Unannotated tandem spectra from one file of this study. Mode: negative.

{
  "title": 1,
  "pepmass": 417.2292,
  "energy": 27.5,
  "msms": {"59.013": 2,"133.029": 14,"134.037": 2,"135.044": 6,"137.024": 2,"161.024": 52,"162.027": 3,"179.035": 4,"417.229": 100}
}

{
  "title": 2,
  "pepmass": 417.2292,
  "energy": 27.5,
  "msms": {"59.013": 4,"93.034": 2,"121.029": 5,"133.029": 14,"134.037": 31,"135.045": 18,"137.024": 34,"139.039": 11,"150.032": 4,"161.024": 2,"178.027": 14,"179.035": 18,"332.158": 2,"417.229": 100}
}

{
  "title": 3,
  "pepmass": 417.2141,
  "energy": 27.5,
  "msms": {"59.013": 100}
}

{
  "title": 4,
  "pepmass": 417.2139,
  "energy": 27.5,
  "msms": {"59.013": 100}
}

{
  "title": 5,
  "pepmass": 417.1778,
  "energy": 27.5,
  "msms": {"59.013": 18,"71.013": 14,"72.992": 5,"75.008": 15,"85.028": 18,"87.008": 5,"95.013": 5,"99.008": 10,"113.024": 21,"167.107": 88,"168.111": 4,"249.062": 18,"267.073": 6,"417.177": 100}
}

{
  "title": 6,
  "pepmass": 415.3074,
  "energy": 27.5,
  "msms": {"59.013": 100}
}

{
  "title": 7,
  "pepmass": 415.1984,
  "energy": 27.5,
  "msms": {"59.013": 100}
}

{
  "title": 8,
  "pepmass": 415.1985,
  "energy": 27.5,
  "msms": {"59.013": 100}
}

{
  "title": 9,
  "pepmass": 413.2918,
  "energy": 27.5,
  "msms": {"59.013": 100}
}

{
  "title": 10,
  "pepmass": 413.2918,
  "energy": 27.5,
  "msms": {"59.013": 100}
}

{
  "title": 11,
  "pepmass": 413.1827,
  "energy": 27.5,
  "msms": {"59.013": 100}
}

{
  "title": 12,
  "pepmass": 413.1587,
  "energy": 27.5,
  "msms": {"133.029": 11,"134.037": 4,"135.045": 9,"137.024": 4,"161.024": 44,"179.035": 6,"331.156": 100,"332.159": 12}
}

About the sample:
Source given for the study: Michelia maudiae
Mass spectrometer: Q Exactive
Dataset: Reference metabolome of Michelia maudiae, several tissues, redundant spectra removed
